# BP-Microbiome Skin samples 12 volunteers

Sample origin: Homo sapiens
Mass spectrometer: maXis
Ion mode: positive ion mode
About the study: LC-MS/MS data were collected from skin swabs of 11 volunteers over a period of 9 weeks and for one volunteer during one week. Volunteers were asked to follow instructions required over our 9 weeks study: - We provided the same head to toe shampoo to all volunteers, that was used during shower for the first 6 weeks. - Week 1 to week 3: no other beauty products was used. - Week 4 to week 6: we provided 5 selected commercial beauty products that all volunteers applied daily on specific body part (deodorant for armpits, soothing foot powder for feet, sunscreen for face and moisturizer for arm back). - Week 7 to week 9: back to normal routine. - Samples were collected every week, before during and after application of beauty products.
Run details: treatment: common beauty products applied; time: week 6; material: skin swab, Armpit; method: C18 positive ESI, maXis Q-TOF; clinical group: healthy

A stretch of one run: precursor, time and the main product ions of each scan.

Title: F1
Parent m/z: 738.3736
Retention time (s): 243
mz:125.0626 intensity:58
mz:184.0754 intensity:67
mz:221.0796 intensity:54
mz:389.2122 intensity:55
mz:414.7726 intensity:46
mz:494.2471 intensity:51
mz:535.8561 intensity:48
mz:625.3109 intensity:48
mz:736.3566 intensity:46
mz:738.3704 intensity:100

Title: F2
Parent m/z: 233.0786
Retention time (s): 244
mz:132.0970 intensity:33
mz:149.9391 intensity:44
mz:163.1099 intensity:39
mz:207.2343 intensity:22
mz:233.0758 intensity:100

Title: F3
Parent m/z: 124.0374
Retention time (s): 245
mz:97.0315 intensity:76
mz:99.9791 intensity:35
mz:124.0384 intensity:100

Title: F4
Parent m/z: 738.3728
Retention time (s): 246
mz:184.0742 intensity:53
mz:197.1292 intensity:26
mz:253.1962 intensity:70
mz:254.1990 intensity:41
mz:271.2043 intensity:65
mz:272.2096 intensity:42
mz:273.2113 intensity:27
mz:369.1732 intensity:28
mz:679.2934 intensity:30
mz:738.3795 intensity:100

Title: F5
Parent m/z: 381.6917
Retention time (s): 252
mz:97.0667 intensity:40
mz:104.1071 intensity:85
mz:171.1192 intensity:39
mz:184.0758 intensity:100
mz:194.0164 intensity:42
mz:203.1084 intensity:44
mz:293.1724 intensity:38
mz:312.1984 intensity:41
mz:323.1816 intensity:49
mz:363.2434 intensity:46

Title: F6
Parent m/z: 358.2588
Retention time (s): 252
mz:104.1054 intensity:16
mz:107.0836 intensity:16
mz:137.1389 intensity:21
mz:145.0527 intensity:17
mz:155.1429 intensity:27
mz:179.0438 intensity:16
mz:187.1560 intensity:17
mz:274.1023 intensity:18
mz:290.1577 intensity:21
mz:358.2573 intensity:100

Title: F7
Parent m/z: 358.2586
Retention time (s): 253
mz:85.0267 intensity:27
mz:137.1344 intensity:26
mz:155.1472 intensity:23
mz:162.0266 intensity:25
mz:167.0919 intensity:25
mz:184.0711 intensity:35
mz:239.1541 intensity:23
mz:261.1090 intensity:21
mz:269.1783 intensity:31
mz:358.2589 intensity:100

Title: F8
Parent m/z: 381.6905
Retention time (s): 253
mz:107.0673 intensity:28
mz:145.0576 intensity:31
mz:171.1141 intensity:25
mz:184.0735 intensity:100
mz:185.0851 intensity:23
mz:207.0941 intensity:30
mz:293.1760 intensity:31
mz:356.2234 intensity:25
mz:380.0739 intensity:28
mz:381.6917 intensity:46

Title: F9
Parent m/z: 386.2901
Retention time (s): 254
mz:95.0910 intensity:9
mz:102.0670 intensity:8
mz:111.0299 intensity:7
mz:123.0411 intensity:7
mz:143.1082 intensity:7
mz:203.1821 intensity:9
mz:227.1221 intensity:8
mz:267.1942 intensity:12
mz:268.2040 intensity:7
mz:386.2898 intensity:100

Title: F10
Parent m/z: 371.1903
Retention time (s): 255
mz:99.0807 intensity:71
mz:104.1088 intensity:47
mz:109.1029 intensity:58
mz:123.1161 intensity:48
mz:147.1191 intensity:64
mz:161.1346 intensity:46
mz:162.0221 intensity:73
mz:184.0771 intensity:68
mz:255.2107 intensity:100
mz:353.2432 intensity:54

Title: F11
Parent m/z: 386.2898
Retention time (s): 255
mz:85.0290 intensity:11
mz:105.1078 intensity:8
mz:151.1122 intensity:13
mz:164.1550 intensity:8
mz:196.0737 intensity:7
mz:265.1881 intensity:9
mz:267.2575 intensity:7
mz:359.2086 intensity:7
mz:364.0434 intensity:7
mz:386.2906 intensity:100

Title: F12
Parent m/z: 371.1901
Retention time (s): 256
mz:104.1087 intensity:76
mz:161.0599 intensity:40
mz:161.1324 intensity:41
mz:184.0740 intensity:100
mz:199.0494 intensity:40
mz:255.2123 intensity:86
mz:353.1796 intensity:47
mz:354.1853 intensity:77
mz:369.6854 intensity:49
mz:371.1856 intensity:43

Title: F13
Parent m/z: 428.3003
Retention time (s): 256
mz:85.0303 intensity:22
mz:163.1187 intensity:22
mz:176.0667 intensity:22
mz:215.1815 intensity:22
mz:261.1063 intensity:25
mz:311.2930 intensity:23
mz:316.1271 intensity:27
mz:395.2474 intensity:22
mz:420.7003 intensity:23
mz:428.3018 intensity:100

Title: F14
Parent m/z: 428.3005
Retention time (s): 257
mz:99.0778 intensity:17
mz:100.0824 intensity:16
mz:107.0836 intensity:16
mz:204.9142 intensity:16
mz:225.1901 intensity:19
mz:302.6763 intensity:17
mz:370.0146 intensity:15
mz:382.2547 intensity:16
mz:425.7136 intensity:18
mz:428.3022 intensity:100

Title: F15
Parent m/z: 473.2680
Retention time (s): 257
mz:100.0824 intensity:23
mz:103.0493 intensity:18
mz:162.0212 intensity:19
mz:164.1177 intensity:19
mz:177.1326 intensity:20
mz:295.2287 intensity:32
mz:302.1094 intensity:19
mz:359.1669 intensity:31
mz:471.2533 intensity:21
mz:473.2670 intensity:100

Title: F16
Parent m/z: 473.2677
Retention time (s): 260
mz:163.1121 intensity:28
mz:164.9229 intensity:45
mz:241.1964 intensity:23
mz:259.2054 intensity:22
mz:277.2164 intensity:31
mz:278.2194 intensity:20
mz:295.2225 intensity:31
mz:297.2344 intensity:25
mz:357.1488 intensity:19
mz:473.2667 intensity:100

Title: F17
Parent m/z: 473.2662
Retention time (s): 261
mz:145.1031 intensity:21
mz:159.1157 intensity:31
mz:162.0228 intensity:18
mz:163.1351 intensity:18
mz:164.9208 intensity:25
mz:179.1459 intensity:23
mz:257.1951 intensity:20
mz:359.1689 intensity:30
mz:471.2333 intensity:29
mz:473.2674 intensity:100

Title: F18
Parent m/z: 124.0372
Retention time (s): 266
mz:123.0191 intensity:34
mz:123.0565 intensity:19
mz:123.0808 intensity:35
mz:123.9933 intensity:52
mz:124.0368 intensity:94
mz:124.0888 intensity:100
mz:124.1505 intensity:15

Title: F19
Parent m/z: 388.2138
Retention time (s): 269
mz:80.9487 intensity:53
mz:109.0977 intensity:56
mz:132.0078 intensity:53
mz:133.1029 intensity:100
mz:223.1741 intensity:58
mz:260.7074 intensity:53
mz:280.1182 intensity:53
mz:281.9076 intensity:60
mz:342.1235 intensity:57
mz:359.0501 intensity:50

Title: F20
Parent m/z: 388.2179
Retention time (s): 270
mz:95.0852 intensity:23
mz:109.0697 intensity:21
mz:193.0846 intensity:22
mz:251.1990 intensity:20
mz:267.1958 intensity:30
mz:269.2174 intensity:25
mz:292.0980 intensity:21
mz:352.2725 intensity:21
mz:386.2895 intensity:100
mz:388.2220 intensity:62

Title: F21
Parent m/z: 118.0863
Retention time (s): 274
mz:107.5223 intensity:14
mz:118.0864 intensity:100

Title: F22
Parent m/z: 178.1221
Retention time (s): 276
mz:119.0433 intensity:26
mz:133.1706 intensity:31
mz:136.0675 intensity:23
mz:139.0213 intensity:21
mz:167.0661 intensity:22
mz:173.2085 intensity:5
mz:178.1205 intensity:100

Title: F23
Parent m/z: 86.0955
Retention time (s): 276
mz:86.0581 intensity:42
mz:86.0962 intensity:100
mz:86.1761 intensity:14

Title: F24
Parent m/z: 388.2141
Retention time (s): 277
mz:122.0233 intensity:56
mz:123.1116 intensity:52
mz:151.1129 intensity:78
mz:165.1268 intensity:58
mz:177.1656 intensity:66
mz:258.1173 intensity:58
mz:267.2005 intensity:52
mz:269.2108 intensity:56
mz:282.8631 intensity:53
mz:388.2137 intensity:100

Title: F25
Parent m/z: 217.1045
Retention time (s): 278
mz:151.9760 intensity:11
mz:153.0783 intensity:21
mz:157.0512 intensity:32
mz:173.0777 intensity:18
mz:174.9763 intensity:23
mz:194.8592 intensity:32
mz:199.9956 intensity:20
mz:217.1073 intensity:100

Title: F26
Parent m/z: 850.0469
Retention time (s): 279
mz:248.9199 intensity:38
mz:261.1057 intensity:37
mz:370.1410 intensity:52
mz:449.0931 intensity:39
mz:503.1384 intensity:43
mz:563.9744 intensity:40
mz:733.2641 intensity:44
mz:795.3522 intensity:42
mz:808.0032 intensity:100
mz:850.0478 intensity:50

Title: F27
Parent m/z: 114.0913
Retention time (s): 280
mz:96.0841 intensity:25
mz:114.0914 intensity:100

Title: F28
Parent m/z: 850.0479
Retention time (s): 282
mz:309.9720 intensity:24
mz:338.9321 intensity:19
mz:343.2053 intensity:19
mz:487.1615 intensity:19
mz:492.2688 intensity:19
mz:717.4330 intensity:24
mz:807.9991 intensity:100
mz:808.0836 intensity:26
mz:809.0062 intensity:25
mz:818.1790 intensity:23

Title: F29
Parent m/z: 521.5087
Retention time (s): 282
mz:188.0817 intensity:65
mz:271.1843 intensity:65
mz:289.2205 intensity:56
mz:381.0742 intensity:72
mz:395.4843 intensity:70
mz:420.2462 intensity:62
mz:461.8710 intensity:72
mz:519.2775 intensity:100
mz:519.3077 intensity:62
mz:520.0026 intensity:71

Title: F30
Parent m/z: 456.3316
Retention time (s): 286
mz:100.0824 intensity:10
mz:139.9651 intensity:8
mz:145.0528 intensity:11
mz:145.0999 intensity:8
mz:179.1450 intensity:8
mz:201.0709 intensity:8
mz:253.2161 intensity:15
mz:268.0216 intensity:8
mz:339.1555 intensity:9
mz:456.3300 intensity:100

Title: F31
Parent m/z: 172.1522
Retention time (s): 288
mz:89.9423 intensity:23
mz:114.0970 intensity:50
mz:128.1056 intensity:78
mz:130.9662 intensity:34
mz:132.0034 intensity:100
mz:142.1230 intensity:40
mz:156.1359 intensity:26
mz:157.1410 intensity:31
mz:161.1256 intensity:29
mz:172.1498 intensity:94

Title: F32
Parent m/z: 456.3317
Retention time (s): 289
mz:127.1094 intensity:25
mz:132.0262 intensity:20
mz:216.0747 intensity:19
mz:253.2185 intensity:26
mz:296.8875 intensity:21
mz:315.1525 intensity:22
mz:337.1488 intensity:22
mz:380.9930 intensity:32
mz:438.2115 intensity:20
mz:456.3321 intensity:100

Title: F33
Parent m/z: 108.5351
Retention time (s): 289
mz:98.5106 intensity:100

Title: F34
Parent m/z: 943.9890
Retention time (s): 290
mz:188.0055 intensity:15
mz:366.2731 intensity:13
mz:366.2997 intensity:14
mz:381.2800 intensity:19
mz:409.1320 intensity:15
mz:442.4994 intensity:17
mz:443.2273 intensity:13
mz:779.1829 intensity:13
mz:844.8041 intensity:14
mz:943.9965 intensity:100

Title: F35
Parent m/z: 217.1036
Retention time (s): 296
mz:99.9910 intensity:27
mz:175.0921 intensity:43
mz:199.1279 intensity:33
mz:200.1981 intensity:24
mz:217.0999 intensity:100

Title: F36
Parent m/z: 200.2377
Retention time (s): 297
mz:140.0404 intensity:22
mz:153.1004 intensity:14
mz:156.9715 intensity:23
mz:163.0921 intensity:15
mz:176.9910 intensity:29
mz:177.9099 intensity:12
mz:178.2070 intensity:18
mz:182.1105 intensity:20
mz:185.0327 intensity:20
mz:200.2395 intensity:100

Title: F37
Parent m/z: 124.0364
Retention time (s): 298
mz:84.6129 intensity:41
mz:90.5239 intensity:59
mz:124.0374 intensity:100

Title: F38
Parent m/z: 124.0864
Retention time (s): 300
mz:77.1071 intensity:22
mz:124.0864 intensity:100

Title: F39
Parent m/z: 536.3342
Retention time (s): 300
mz:104.1054 intensity:34
mz:105.1058 intensity:27
mz:140.0686 intensity:37
mz:184.0720 intensity:100
mz:337.1049 intensity:27
mz:345.2007 intensity:27
mz:398.8280 intensity:31
mz:422.0876 intensity:38
mz:450.3240 intensity:33
mz:536.3370 intensity:54

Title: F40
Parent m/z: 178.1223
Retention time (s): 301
mz:107.9783 intensity:23
mz:118.0930 intensity:35
mz:142.1134 intensity:25
mz:147.9738 intensity:30
mz:178.1202 intensity:100

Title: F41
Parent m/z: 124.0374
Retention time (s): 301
mz:82.0272 intensity:28
mz:93.0319 intensity:22
mz:124.0380 intensity:100

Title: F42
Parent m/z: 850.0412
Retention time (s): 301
mz:246.9322 intensity:29
mz:391.9383 intensity:25
mz:441.9934 intensity:28
mz:563.3018 intensity:31
mz:594.9240 intensity:27
mz:609.3820 intensity:31
mz:617.8120 intensity:29
mz:722.1475 intensity:28
mz:807.9969 intensity:100
mz:809.0043 intensity:32

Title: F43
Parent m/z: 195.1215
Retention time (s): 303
mz:84.9606 intensity:81
mz:133.0880 intensity:87
mz:159.0103 intensity:100

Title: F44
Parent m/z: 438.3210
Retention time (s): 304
mz:91.0523 intensity:21
mz:94.0701 intensity:17
mz:119.0888 intensity:18
mz:144.0990 intensity:37
mz:194.1632 intensity:18
mz:207.1340 intensity:17
mz:265.1523 intensity:23
mz:302.1369 intensity:18
mz:436.2104 intensity:20
mz:438.3217 intensity:100

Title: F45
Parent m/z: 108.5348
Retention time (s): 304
mz:87.0029 intensity:100

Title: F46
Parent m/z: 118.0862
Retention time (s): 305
mz:90.0497 intensity:9
mz:118.0873 intensity:100

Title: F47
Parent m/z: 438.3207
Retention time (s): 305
mz:99.0826 intensity:9
mz:101.0592 intensity:7
mz:115.0795 intensity:8
mz:139.0845 intensity:8
mz:141.1269 intensity:8
mz:144.1014 intensity:7
mz:182.0755 intensity:7
mz:352.1118 intensity:9
mz:394.0348 intensity:11
mz:438.3249 intensity:100

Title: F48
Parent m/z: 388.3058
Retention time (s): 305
mz:85.0260 intensity:24
mz:97.0628 intensity:24
mz:113.1323 intensity:24
mz:136.9245 intensity:28
mz:144.0996 intensity:21
mz:145.0460 intensity:38
mz:151.1145 intensity:24
mz:183.1796 intensity:20
mz:209.1933 intensity:22
mz:388.3012 intensity:100

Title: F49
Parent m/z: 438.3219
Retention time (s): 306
mz:111.0865 intensity:10
mz:133.1156 intensity:11
mz:135.1462 intensity:10
mz:145.0995 intensity:11
mz:161.1331 intensity:11
mz:205.1135 intensity:12
mz:211.0375 intensity:11
mz:259.2108 intensity:14
mz:412.0403 intensity:13
mz:438.3188 intensity:100

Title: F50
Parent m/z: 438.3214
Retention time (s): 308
mz:99.0826 intensity:16
mz:109.0987 intensity:13
mz:137.0641 intensity:12
mz:151.0071 intensity:11
mz:162.1187 intensity:11
mz:241.1903 intensity:13
mz:261.2149 intensity:13
mz:342.1457 intensity:11
mz:419.2865 intensity:12
mz:438.3219 intensity:100

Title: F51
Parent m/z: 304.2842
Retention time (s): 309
mz:93.0664 intensity:100
mz:118.0844 intensity:87
mz:163.0870 intensity:98
mz:166.1552 intensity:63
mz:231.0829 intensity:79
mz:240.1141 intensity:68
mz:258.2707 intensity:75
mz:259.1755 intensity:68
mz:268.2598 intensity:70
mz:269.2800 intensity:68

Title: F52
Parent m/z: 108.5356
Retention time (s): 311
mz:97.5138 intensity:26
mz:98.5120 intensity:100
mz:98.5491 intensity:10
mz:98.6991 intensity:14
mz:106.5290 intensity:31

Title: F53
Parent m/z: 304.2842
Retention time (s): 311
mz:83.0766 intensity:89
mz:140.1204 intensity:92
mz:159.0054 intensity:77
mz:164.9327 intensity:100
mz:209.0812 intensity:80
mz:212.8027 intensity:81
mz:219.1183 intensity:91
mz:253.2035 intensity:77
mz:287.2025 intensity:84
mz:288.2343 intensity:88

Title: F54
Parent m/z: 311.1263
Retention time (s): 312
mz:117.1186 intensity:93
mz:142.9336 intensity:90
mz:145.0623 intensity:90
mz:159.0103 intensity:90
mz:192.0886 intensity:100
mz:221.1179 intensity:83
mz:236.2363 intensity:94
mz:245.1892 intensity:80
mz:253.2161 intensity:100
mz:269.0346 intensity:90

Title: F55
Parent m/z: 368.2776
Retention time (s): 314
mz:133.1064 intensity:35
mz:135.9586 intensity:42
mz:142.9370 intensity:45
mz:157.0936 intensity:41
mz:184.0714 intensity:37
mz:189.1575 intensity:35
mz:254.8193 intensity:37
mz:286.1928 intensity:40
mz:311.1281 intensity:70
mz:368.2819 intensity:100

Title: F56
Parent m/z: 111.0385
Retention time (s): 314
mz:87.0049 intensity:100
mz:88.0053 intensity:92
mz:88.0231 intensity:89
mz:96.0042 intensity:77
mz:97.0315 intensity:80
mz:101.1032 intensity:53

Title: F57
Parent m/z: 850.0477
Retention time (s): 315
mz:315.1947 intensity:39
mz:325.2507 intensity:40
mz:483.9948 intensity:36
mz:563.9547 intensity:43
mz:583.9642 intensity:40
mz:626.7532 intensity:46
mz:678.0453 intensity:36
mz:708.6221 intensity:38
mz:808.0049 intensity:100
mz:850.0481 intensity:82

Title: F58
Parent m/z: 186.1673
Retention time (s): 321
mz:100.0755 intensity:31
mz:122.0947 intensity:37
mz:126.0938 intensity:33
mz:128.1059 intensity:75
mz:140.1062 intensity:31
mz:143.1223 intensity:24
mz:157.0959 intensity:30
mz:161.9693 intensity:24
mz:163.0310 intensity:27
mz:186.1688 intensity:100

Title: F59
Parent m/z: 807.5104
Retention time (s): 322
mz:126.0537 intensity:5
mz:268.2647 intensity:6
mz:290.2448 intensity:16
mz:335.3008 intensity:12
mz:336.3050 intensity:6
mz:393.3089 intensity:100
mz:393.3725 intensity:5
mz:394.3104 intensity:21
mz:395.3078 intensity:5

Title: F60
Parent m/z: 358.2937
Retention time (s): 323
mz:85.0276 intensity:28
mz:136.9198 intensity:20
mz:144.1038 intensity:21
mz:184.0724 intensity:25
mz:188.1226 intensity:20
mz:195.1839 intensity:26
mz:251.9177 intensity:23
mz:257.8299 intensity:25
mz:297.2127 intensity:24
mz:358.2969 intensity:100

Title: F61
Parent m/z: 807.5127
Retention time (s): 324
mz:188.0899 intensity:20
mz:268.2628 intensity:30
mz:325.1465 intensity:19
mz:327.1281 intensity:16
mz:335.1731 intensity:17
mz:336.3080 intensity:16
mz:393.3082 intensity:100
mz:394.3118 intensity:31
mz:556.1205 intensity:20
mz:689.4856 intensity:16

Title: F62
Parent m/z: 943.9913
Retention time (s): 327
mz:176.1193 intensity:27
mz:193.0816 intensity:26
mz:253.2097 intensity:24
mz:337.2288 intensity:27
mz:393.3103 intensity:38
mz:438.0945 intensity:23
mz:550.2341 intensity:28
mz:649.3120 intensity:27
mz:823.2758 intensity:24
mz:943.9916 intensity:100

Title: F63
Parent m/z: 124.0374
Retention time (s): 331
mz:82.0236 intensity:80
mz:124.0384 intensity:100

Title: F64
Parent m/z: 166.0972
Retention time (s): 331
mz:84.9552 intensity:13
mz:124.0901 intensity:38
mz:125.0781 intensity:17
mz:125.9846 intensity:31
mz:143.9965 intensity:56
mz:151.0950 intensity:37
mz:166.0979 intensity:100

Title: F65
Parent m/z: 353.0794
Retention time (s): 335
mz:85.1018 intensity:53
mz:113.1365 intensity:39
mz:175.1446 intensity:42
mz:187.0934 intensity:41
mz:251.1610 intensity:57
mz:254.2162 intensity:44
mz:279.2372 intensity:50
mz:311.1207 intensity:37
mz:351.2209 intensity:37
mz:353.0766 intensity:100

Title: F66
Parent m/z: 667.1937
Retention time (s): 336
mz:194.1356 intensity:20
mz:285.0740 intensity:17
mz:337.1087 intensity:19
mz:341.1463 intensity:17
mz:353.0775 intensity:100
mz:354.0767 intensity:28
mz:354.1053 intensity:19
mz:355.0758 intensity:36
mz:355.1535 intensity:28
mz:461.1451 intensity:22

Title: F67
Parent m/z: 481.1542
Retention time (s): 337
mz:109.0634 intensity:29
mz:141.0018 intensity:36
mz:175.1525 intensity:29
mz:189.1629 intensity:33
mz:273.2047 intensity:42
mz:301.8470 intensity:31
mz:337.1090 intensity:100
mz:386.1591 intensity:41
mz:412.1249 intensity:33
mz:462.2899 intensity:38

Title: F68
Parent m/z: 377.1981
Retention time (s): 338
mz:98.1056 intensity:57
mz:149.0567 intensity:60
mz:149.0737 intensity:51
mz:196.8566 intensity:56
mz:233.0756 intensity:48
mz:261.2213 intensity:53
mz:297.2404 intensity:100
mz:334.9804 intensity:47
mz:341.0104 intensity:49
mz:377.1951 intensity:58

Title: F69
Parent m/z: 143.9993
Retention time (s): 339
mz:84.9607 intensity:60
mz:86.0581 intensity:54
mz:98.0603 intensity:45
mz:122.0201 intensity:100
mz:125.9836 intensity:64

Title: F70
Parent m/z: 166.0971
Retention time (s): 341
mz:84.9570 intensity:43
mz:120.0793 intensity:77
mz:121.0908 intensity:38
mz:122.0552 intensity:41
mz:124.0862 intensity:94
mz:125.0580 intensity:41
mz:125.0847 intensity:26
mz:125.9877 intensity:30
mz:151.0974 intensity:100
mz:166.0988 intensity:98

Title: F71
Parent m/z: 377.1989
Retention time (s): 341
mz:149.1353 intensity:27
mz:203.1112 intensity:23
mz:245.2328 intensity:18
mz:255.2320 intensity:20
mz:256.2381 intensity:25
mz:296.1445 intensity:18
mz:297.2420 intensity:100
mz:298.2381 intensity:36
mz:375.1101 intensity:19
mz:375.3339 intensity:20

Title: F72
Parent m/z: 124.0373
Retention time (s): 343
mz:82.0254 intensity:9
mz:84.0633 intensity:54
mz:112.8914 intensity:37
mz:124.0355 intensity:100

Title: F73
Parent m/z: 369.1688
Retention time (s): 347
mz:85.0274 intensity:45
mz:96.9218 intensity:41
mz:142.9361 intensity:49
mz:268.2627 intensity:100
mz:275.2618 intensity:47
mz:312.1876 intensity:42
mz:345.2114 intensity:46
mz:367.1978 intensity:42
mz:367.2511 intensity:53
mz:369.1714 intensity:95

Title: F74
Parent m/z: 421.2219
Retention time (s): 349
mz:109.0986 intensity:22
mz:127.1518 intensity:18
mz:320.2884 intensity:23
mz:341.2121 intensity:20
mz:341.2662 intensity:100
mz:342.2702 intensity:42
mz:357.6952 intensity:19
mz:381.1593 intensity:17
mz:419.2821 intensity:21
mz:421.2166 intensity:34

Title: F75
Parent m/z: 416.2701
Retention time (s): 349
mz:127.1451 intensity:36
mz:132.1037 intensity:40
mz:133.0834 intensity:39
mz:147.1189 intensity:37
mz:151.0971 intensity:80
mz:179.0198 intensity:34
mz:275.1431 intensity:38
mz:319.2831 intensity:100
mz:370.2248 intensity:34
mz:396.1603 intensity:34

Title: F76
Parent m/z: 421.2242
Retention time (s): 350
mz:140.0638 intensity:17
mz:162.0477 intensity:10
mz:176.0718 intensity:10
mz:242.0925 intensity:10
mz:320.2951 intensity:23
mz:341.2671 intensity:100
mz:342.2751 intensity:25
mz:362.1265 intensity:10
mz:373.2335 intensity:11
mz:381.1649 intensity:10

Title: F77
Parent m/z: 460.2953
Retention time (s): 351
mz:97.0647 intensity:37
mz:112.1238 intensity:43
mz:173.0724 intensity:39
mz:225.0518 intensity:47
mz:341.1901 intensity:38
mz:353.1868 intensity:46
mz:356.2300 intensity:38
mz:363.3093 intensity:100
mz:380.3376 intensity:46
mz:458.3295 intensity:47

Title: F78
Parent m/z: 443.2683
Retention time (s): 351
mz:132.1106 intensity:30
mz:133.0834 intensity:22
mz:168.0363 intensity:34
mz:319.2128 intensity:23
mz:363.1517 intensity:26
mz:363.3105 intensity:100
mz:364.3280 intensity:22
mz:381.1618 intensity:35
mz:399.1842 intensity:56
mz:402.1893 intensity:23

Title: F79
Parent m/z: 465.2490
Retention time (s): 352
mz:111.0842 intensity:9
mz:203.0515 intensity:9
mz:238.7511 intensity:9
mz:301.2045 intensity:9
mz:342.9657 intensity:10
mz:385.2918 intensity:100
mz:386.2935 intensity:22
mz:387.2959 intensity:10
mz:436.8593 intensity:9
mz:465.2522 intensity:12

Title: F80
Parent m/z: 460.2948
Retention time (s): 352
mz:85.1056 intensity:24
mz:116.9873 intensity:21
mz:134.0874 intensity:20
mz:195.1315 intensity:22
mz:196.1319 intensity:21
mz:319.2884 intensity:23
mz:363.3094 intensity:100
mz:364.3166 intensity:43
mz:380.3340 intensity:70
mz:381.1582 intensity:33

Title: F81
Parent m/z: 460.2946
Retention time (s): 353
mz:133.0860 intensity:45
mz:191.1803 intensity:24
mz:195.1237 intensity:51
mz:299.2653 intensity:21
mz:363.3104 intensity:100
mz:364.3109 intensity:32
mz:365.3107 intensity:20
mz:380.3363 intensity:47
mz:438.0025 intensity:18
mz:458.2420 intensity:20

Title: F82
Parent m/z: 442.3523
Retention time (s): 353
mz:168.0385 intensity:31
mz:195.1245 intensity:27
mz:243.2163 intensity:27
mz:363.3120 intensity:75
mz:364.3157 intensity:72
mz:381.1677 intensity:43
mz:395.1834 intensity:29
mz:399.2046 intensity:28
mz:440.3574 intensity:36
mz:442.3506 intensity:100

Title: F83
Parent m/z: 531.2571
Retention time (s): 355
mz:105.0731 intensity:23
mz:169.2001 intensity:20
mz:247.8107 intensity:26
mz:269.1812 intensity:22
mz:280.2378 intensity:22
mz:356.2605 intensity:24
mz:369.1737 intensity:27
mz:415.1932 intensity:24
mz:451.3518 intensity:29
mz:531.2625 intensity:100

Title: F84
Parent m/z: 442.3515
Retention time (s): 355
mz:109.0986 intensity:44
mz:168.0380 intensity:73
mz:186.0534 intensity:49
mz:242.9344 intensity:44
mz:245.1828 intensity:47
mz:363.3164 intensity:100
mz:364.3158 intensity:57
mz:413.2050 intensity:45
mz:423.3321 intensity:59
mz:435.1701 intensity:44

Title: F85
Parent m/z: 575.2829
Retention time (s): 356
mz:171.0984 intensity:7
mz:254.0170 intensity:8
mz:291.2117 intensity:8
mz:297.2000 intensity:12
mz:455.3330 intensity:17
mz:458.4893 intensity:7
mz:496.3259 intensity:9
mz:532.0294 intensity:8
mz:573.3197 intensity:8
mz:575.2835 intensity:100

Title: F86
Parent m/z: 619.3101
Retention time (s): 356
mz:189.0945 intensity:6
mz:294.1943 intensity:8
mz:297.2024 intensity:13
mz:307.1924 intensity:8
mz:499.3666 intensity:18
mz:500.3674 intensity:9
mz:539.4184 intensity:9
mz:558.1099 intensity:7
mz:617.3805 intensity:7
mz:619.3101 intensity:100

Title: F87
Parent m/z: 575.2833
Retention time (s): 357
mz:133.0857 intensity:10
mz:279.2206 intensity:7
mz:297.2030 intensity:10
mz:298.2082 intensity:10
mz:341.2635 intensity:7
mz:421.3566 intensity:7
mz:456.3277 intensity:11
mz:465.2220 intensity:10
mz:495.3877 intensity:10
mz:575.2840 intensity:100

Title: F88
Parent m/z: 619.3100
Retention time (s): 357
mz:172.1087 intensity:6
mz:177.1232 intensity:7
mz:197.0769 intensity:6
mz:215.0880 intensity:5
mz:265.1014 intensity:6
mz:297.2018 intensity:6
mz:499.3619 intensity:11
mz:617.3405 intensity:7
mz:617.4315 intensity:7
mz:619.3087 intensity:100

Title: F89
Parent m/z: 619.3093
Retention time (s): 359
mz:133.0926 intensity:5
mz:175.1761 intensity:4
mz:278.0657 intensity:4
mz:336.2839 intensity:4
mz:391.2026 intensity:4
mz:410.8222 intensity:4
mz:452.7060 intensity:4
mz:499.3620 intensity:11
mz:500.3587 intensity:5
mz:619.3109 intensity:100

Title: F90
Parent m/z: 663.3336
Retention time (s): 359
mz:239.1661 intensity:7
mz:347.1236 intensity:7
mz:377.2497 intensity:7
mz:395.2509 intensity:7
mz:411.2816 intensity:7
mz:413.1843 intensity:10
mz:421.3402 intensity:7
mz:477.2656 intensity:7
mz:543.3899 intensity:16
mz:663.3354 intensity:100

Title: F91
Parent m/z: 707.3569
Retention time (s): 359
mz:283.2107 intensity:19
mz:367.2741 intensity:19
mz:371.1625 intensity:17
mz:403.2424 intensity:19
mz:431.2974 intensity:20
mz:531.2889 intensity:18
mz:587.4158 intensity:25
mz:607.4794 intensity:20
mz:699.1442 intensity:17
mz:707.3616 intensity:100

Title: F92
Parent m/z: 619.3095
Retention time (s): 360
mz:471.1542 intensity:4
mz:499.3628 intensity:10
mz:499.5017 intensity:3
mz:515.4431 intensity:4
mz:539.3572 intensity:6
mz:539.4069 intensity:5
mz:543.8318 intensity:4
mz:577.2148 intensity:3
mz:617.2861 intensity:3
mz:619.3084 intensity:100

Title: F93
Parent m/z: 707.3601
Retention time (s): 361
mz:195.1144 intensity:13
mz:212.1419 intensity:13
mz:240.2772 intensity:17
mz:413.2092 intensity:11
mz:587.4165 intensity:11
mz:588.4085 intensity:24
mz:603.2194 intensity:12
mz:606.4214 intensity:12
mz:618.3010 intensity:11
mz:707.3608 intensity:100

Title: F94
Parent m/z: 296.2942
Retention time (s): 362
mz:113.0604 intensity:53
mz:131.1048 intensity:54
mz:200.0236 intensity:69
mz:209.0408 intensity:51
mz:210.0912 intensity:48
mz:222.1358 intensity:69
mz:227.0422 intensity:44
mz:236.1353 intensity:46
mz:279.2039 intensity:63
mz:296.2909 intensity:100

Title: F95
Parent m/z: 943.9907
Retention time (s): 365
mz:103.0533 intensity:27
mz:296.2947 intensity:26
mz:339.2613 intensity:31
mz:413.1894 intensity:45
mz:457.2259 intensity:67
mz:460.2230 intensity:28
mz:539.2474 intensity:26
mz:573.2146 intensity:27
mz:575.2814 intensity:26
mz:943.9904 intensity:100

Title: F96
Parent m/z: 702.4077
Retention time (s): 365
mz:221.1325 intensity:12
mz:383.1878 intensity:12
mz:387.2297 intensity:12
mz:425.1843 intensity:12
mz:457.2134 intensity:17
mz:605.4246 intensity:100
mz:606.4203 intensity:21
mz:607.4303 intensity:15
mz:621.3981 intensity:13
mz:699.8957 intensity:12

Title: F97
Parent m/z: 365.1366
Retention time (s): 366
mz:162.0097 intensity:16
mz:184.0712 intensity:12
mz:187.1450 intensity:19
mz:230.2042 intensity:10
mz:230.8592 intensity:16
mz:267.2279 intensity:10
mz:267.2864 intensity:14
mz:308.1441 intensity:10
mz:327.2035 intensity:10
mz:365.1340 intensity:100

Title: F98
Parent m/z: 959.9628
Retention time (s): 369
mz:172.1323 intensity:25
mz:399.3076 intensity:35
mz:401.3089 intensity:26
mz:458.2370 intensity:27
mz:470.3600 intensity:25
mz:518.2182 intensity:50
mz:545.2713 intensity:100
mz:589.2958 intensity:60
mz:759.7403 intensity:32
mz:959.9551 intensity:29

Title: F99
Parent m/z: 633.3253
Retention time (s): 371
mz:127.1071 intensity:6
mz:207.7696 intensity:6
mz:222.0737 intensity:6
mz:347.8834 intensity:6
mz:377.2755 intensity:6
mz:414.3230 intensity:6
mz:513.3756 intensity:20
mz:554.3747 intensity:6
mz:631.3029 intensity:6
mz:633.3230 intensity:100

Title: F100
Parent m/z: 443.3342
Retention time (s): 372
mz:85.0284 intensity:25
mz:133.0834 intensity:26
mz:133.9793 intensity:28
mz:143.0605 intensity:29
mz:177.0835 intensity:24
mz:238.9357 intensity:25
mz:262.8011 intensity:24
mz:319.2839 intensity:28
mz:423.2317 intensity:26
mz:443.3346 intensity:100
